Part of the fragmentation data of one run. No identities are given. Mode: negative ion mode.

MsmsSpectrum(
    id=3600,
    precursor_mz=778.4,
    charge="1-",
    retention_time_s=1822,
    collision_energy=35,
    ms2=[(585.4, 162), (628.8, 57), (629.5, 113), (646.6, 28), (647.5, 99), (660.4, 38), (673.5, 82), (690.6, 117), (691.6, 117), (704.5, 125), (716.4, 31), (730.5, 22), (733.9, 79), (734.5, 1000), (748.4, 150), (755.7, 38), (756.6, 25), (760.3, 205)]
)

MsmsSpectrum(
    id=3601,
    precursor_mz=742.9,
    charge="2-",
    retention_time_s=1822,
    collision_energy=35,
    ms2=[(590.5, 62), (612.6, 75), (621.8, 26), (639.4, 36), (670.5, 32), (693.6, 27), (698.4, 36), (703.1, 319), (712.1, 712), (716.6, 31), (721.0, 170), (721.7, 70), (725.1, 1000), (725.9, 114), (734.0, 232), (813.6, 33), (849.6, 48), (1225.8, 38)]
)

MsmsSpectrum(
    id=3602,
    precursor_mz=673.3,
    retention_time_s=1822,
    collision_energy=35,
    ms2=[(541.4, 103), (628.7, 22), (637.5, 24), (638.5, 80), (655.3, 1000)]
)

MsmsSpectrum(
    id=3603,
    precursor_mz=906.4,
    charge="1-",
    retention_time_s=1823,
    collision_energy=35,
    ms2=[(713.4, 112), (757.5, 87), (775.4, 31), (801.4, 28), (818.4, 127), (819.6, 52), (832.5, 68), (844.4, 30), (862.4, 1000), (875.3, 21), (876.4, 91), (884.0, 48), (888.4, 167)]
)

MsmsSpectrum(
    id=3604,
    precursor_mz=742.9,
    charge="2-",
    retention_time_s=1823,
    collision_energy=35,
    ms2=[(590.4, 93), (591.1, 62), (600.1, 34), (612.4, 69), (613.2, 47), (621.5, 45), (622.1, 30), (694.0, 65), (703.0, 105), (703.6, 80), (712.2, 760), (713.1, 123), (716.2, 40), (721.1, 504), (724.9, 865), (725.5, 1000), (734.1, 959), (893.4, 31)]
)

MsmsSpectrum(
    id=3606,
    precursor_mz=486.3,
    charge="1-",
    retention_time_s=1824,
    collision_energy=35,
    ms2=[(257.1, 87), (355.2, 117), (468.4, 1000)]
)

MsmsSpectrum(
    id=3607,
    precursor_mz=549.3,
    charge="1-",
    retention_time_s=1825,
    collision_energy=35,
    ms2=[(246.1, 132), (263.2, 415), (264.2, 97), (272.2, 33), (281.2, 1000), (284.4, 35), (339.1, 32), (372.4, 39), (412.2, 42), (434.1, 56), (486.2, 33), (503.1, 53), (505.6, 34), (513.2, 35), (531.5, 209), (532.3, 32), (534.9, 33), (540.5, 218)]
)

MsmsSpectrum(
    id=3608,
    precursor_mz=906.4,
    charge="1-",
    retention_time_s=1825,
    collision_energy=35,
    ms2=[(536.3, 23), (557.5, 28), (713.4, 121), (745.3, 24), (757.5, 139), (775.4, 45), (801.4, 28), (818.4, 116), (819.6, 114), (832.4, 76), (844.3, 77), (849.7, 25), (862.5, 1000), (875.2, 20), (876.4, 90), (888.3, 149)]
)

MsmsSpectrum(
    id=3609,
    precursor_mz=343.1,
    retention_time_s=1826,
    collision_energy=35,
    ms2=[(101.0, 34), (106.9, 78), (113.0, 24), (119.0, 78), (130.9, 25), (161.0, 44), (162.0, 26), (163.1, 77), (179.1, 512), (180.0, 315), (191.1, 245), (193.1, 56), (237.1, 1000), (297.2, 27), (299.2, 916), (307.0, 30), (315.1, 25), (325.3, 63)]
)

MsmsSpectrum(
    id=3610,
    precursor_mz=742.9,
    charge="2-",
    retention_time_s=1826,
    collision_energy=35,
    ms2=[(358.2, 90), (590.7, 159), (612.6, 233), (613.6, 166), (621.7, 68), (652.1, 95), (679.0, 165), (694.4, 180), (703.4, 341), (712.2, 934), (713.7, 71), (721.1, 431), (724.8, 846), (725.5, 1000), (726.7, 85), (734.1, 275), (849.9, 76), (893.6, 186)]
)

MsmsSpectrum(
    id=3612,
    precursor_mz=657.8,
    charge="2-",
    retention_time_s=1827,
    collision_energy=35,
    ms2=[(299.2, 57), (556.4, 49), (586.5, 57), (589.5, 47), (598.5, 137), (607.7, 68), (613.4, 92), (614.5, 74), (617.8, 67), (618.4, 59), (622.3, 155), (627.1, 644), (631.2, 84), (636.0, 316), (640.1, 1000), (648.9, 863), (649.5, 215), (666.5, 76)]
)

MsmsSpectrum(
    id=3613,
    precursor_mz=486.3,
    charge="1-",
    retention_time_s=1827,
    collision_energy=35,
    ms2=[(257.2, 53), (355.2, 78), (456.4, 41), (468.3, 1000)]
)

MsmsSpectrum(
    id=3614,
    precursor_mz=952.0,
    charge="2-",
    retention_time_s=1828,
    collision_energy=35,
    ms2=[(794.0, 37), (806.0, 72), (821.7, 217), (824.0, 33), (830.8, 51), (835.9, 43), (867.5, 37), (870.1, 890), (879.1, 426), (911.6, 35), (921.1, 121), (930.2, 67), (933.8, 432), (934.5, 950), (935.1, 237), (943.2, 1000), (1740.8, 62), (1741.7, 49)]
)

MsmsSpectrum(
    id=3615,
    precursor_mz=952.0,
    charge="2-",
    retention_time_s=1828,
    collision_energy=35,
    ms2=[(806.0, 50), (821.8, 218), (822.7, 46), (824.0, 71), (850.7, 106), (869.9, 404), (870.6, 276), (879.3, 343), (880.1, 69), (912.5, 45), (921.3, 68), (925.3, 46), (930.1, 41), (931.1, 54), (934.4, 1000), (935.2, 439), (943.0, 592), (943.6, 355)]
)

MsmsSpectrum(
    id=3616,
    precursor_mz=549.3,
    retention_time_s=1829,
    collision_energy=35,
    ms2=[(202.8, 35), (246.1, 211), (263.2, 452), (264.1, 86), (281.2, 1000), (284.1, 33), (297.3, 65), (339.3, 30), (434.2, 54), (484.0, 35), (505.4, 49), (513.2, 31), (523.3, 38), (527.6, 48), (530.4, 73), (531.2, 67), (532.2, 297), (540.3, 138)]
)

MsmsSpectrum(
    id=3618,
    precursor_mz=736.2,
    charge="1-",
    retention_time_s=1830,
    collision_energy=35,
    ms2=[(458.3, 36), (485.3, 28), (569.2, 27), (688.3, 34), (700.3, 67), (706.3, 38), (718.3, 1000)]
)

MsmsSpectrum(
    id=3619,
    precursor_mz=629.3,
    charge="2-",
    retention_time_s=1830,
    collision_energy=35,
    ms2=[(489.7, 33), (498.9, 56), (508.1, 50), (556.2, 64), (570.0, 98), (574.2, 43), (578.9, 38), (586.3, 52), (589.5, 218), (598.5, 496), (602.8, 39), (607.3, 172), (608.0, 61), (611.6, 1000), (612.5, 27), (620.5, 946), (622.5, 32), (666.4, 46)]
)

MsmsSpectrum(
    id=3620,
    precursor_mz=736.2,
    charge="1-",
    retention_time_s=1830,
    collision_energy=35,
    ms2=[(485.8, 43), (570.4, 26), (689.2, 21), (690.3, 24), (701.3, 50), (702.3, 30), (707.4, 30), (708.4, 36), (719.3, 1000), (720.3, 599)]
)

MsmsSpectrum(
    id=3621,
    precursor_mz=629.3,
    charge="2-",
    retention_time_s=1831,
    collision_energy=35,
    ms2=[(499.1, 43), (556.4, 31), (561.0, 30), (570.1, 65), (574.4, 23), (586.2, 34), (589.5, 122), (598.6, 254), (599.5, 31), (603.5, 23), (607.7, 184), (611.6, 564), (612.4, 131), (620.5, 1000), (621.5, 42)]
)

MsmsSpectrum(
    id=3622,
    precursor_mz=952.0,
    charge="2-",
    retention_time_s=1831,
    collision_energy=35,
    ms2=[(704.5, 41), (733.2, 40), (756.5, 52), (821.6, 107), (823.6, 38), (831.1, 47), (850.6, 144), (870.2, 911), (879.0, 293), (879.6, 85), (920.7, 46), (921.3, 154), (933.8, 365), (934.6, 1000), (935.5, 35), (943.1, 551), (1147.7, 35), (1740.8, 46)]
)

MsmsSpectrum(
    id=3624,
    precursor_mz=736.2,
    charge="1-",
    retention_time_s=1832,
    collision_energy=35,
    ms2=[(458.2, 30), (485.2, 32), (569.2, 35), (688.4, 42), (700.4, 61), (706.2, 41), (718.3, 1000)]
)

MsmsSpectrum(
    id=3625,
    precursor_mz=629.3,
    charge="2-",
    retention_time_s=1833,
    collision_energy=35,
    ms2=[(499.0, 39), (507.8, 28), (556.3, 47), (561.1, 37), (564.9, 30), (569.8, 71), (570.5, 31), (574.3, 38), (578.9, 53), (589.6, 228), (598.6, 428), (602.5, 34), (607.6, 175), (610.7, 27), (611.6, 944), (612.5, 33), (620.5, 1000), (666.4, 55)]
)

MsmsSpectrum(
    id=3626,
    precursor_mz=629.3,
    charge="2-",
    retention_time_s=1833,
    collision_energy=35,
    ms2=[(498.9, 38), (507.8, 25), (556.5, 27), (570.1, 60), (579.0, 45), (586.5, 33), (589.6, 112), (598.4, 132), (599.0, 124), (607.6, 120), (611.6, 472), (612.5, 91), (620.5, 1000), (621.6, 30), (666.4, 22)]
)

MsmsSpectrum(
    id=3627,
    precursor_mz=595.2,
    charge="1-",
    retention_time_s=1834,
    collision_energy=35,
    ms2=[(251.3, 27), (478.3, 26), (490.4, 55), (508.3, 98), (535.3, 153), (547.3, 49), (551.4, 27), (565.3, 1000), (573.1, 20), (576.5, 32), (577.4, 279)]
)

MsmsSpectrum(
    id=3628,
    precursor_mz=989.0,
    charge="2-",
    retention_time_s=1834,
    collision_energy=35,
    ms2=[(697.4, 370), (799.4, 212), (810.4, 502), (847.7, 132), (848.5, 137), (856.6, 266), (857.4, 164), (858.8, 564), (931.7, 1000), (932.5, 525), (959.5, 158), (967.3, 167), (971.4, 501), (972.2, 370), (1262.7, 252), (1622.0, 186), (1717.8, 569), (1718.9, 632)]
)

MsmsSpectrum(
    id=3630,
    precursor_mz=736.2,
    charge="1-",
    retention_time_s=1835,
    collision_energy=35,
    ms2=[(458.3, 23), (485.4, 31), (569.3, 32), (688.4, 31), (700.3, 60), (706.3, 39), (718.2, 1000)]
)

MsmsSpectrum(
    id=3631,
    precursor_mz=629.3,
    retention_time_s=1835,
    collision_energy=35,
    ms2=[(499.2, 63), (508.2, 28), (539.3, 36), (556.4, 39), (561.2, 24), (564.9, 26), (570.2, 111), (574.4, 33), (578.8, 56), (581.0, 21), (586.6, 31), (587.5, 21), (589.5, 184), (598.6, 376), (607.6, 150), (611.6, 927), (612.5, 35), (620.5, 1000)]
)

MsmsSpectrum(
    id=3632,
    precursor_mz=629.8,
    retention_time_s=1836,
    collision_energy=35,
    ms2=[(499.1, 32), (508.0, 44), (556.3, 27), (570.0, 77), (574.3, 22), (578.8, 25), (579.5, 20), (586.3, 26), (589.6, 97), (598.6, 213), (599.4, 20), (607.6, 87), (611.6, 528), (612.5, 81), (620.6, 1000), (621.4, 34)]
)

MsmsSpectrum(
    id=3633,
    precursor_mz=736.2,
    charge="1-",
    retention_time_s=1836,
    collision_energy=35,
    ms2=[(458.4, 21), (459.3, 30), (570.4, 21), (689.4, 22), (701.2, 40), (702.3, 38), (707.4, 42), (708.4, 43), (719.3, 984), (720.3, 1000)]
)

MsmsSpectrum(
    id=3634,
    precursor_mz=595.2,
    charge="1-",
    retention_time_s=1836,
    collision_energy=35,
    ms2=[(251.2, 27), (478.2, 45), (487.3, 21), (490.3, 47), (508.3, 97), (535.4, 183), (547.2, 71), (551.4, 30), (565.3, 1000), (576.6, 71), (577.4, 237), (578.0, 32), (586.2, 25)]
)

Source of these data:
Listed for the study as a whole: food metagenome, blank sample
Mass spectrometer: LTQ-FT (Thermo Fisher Scientific)
Run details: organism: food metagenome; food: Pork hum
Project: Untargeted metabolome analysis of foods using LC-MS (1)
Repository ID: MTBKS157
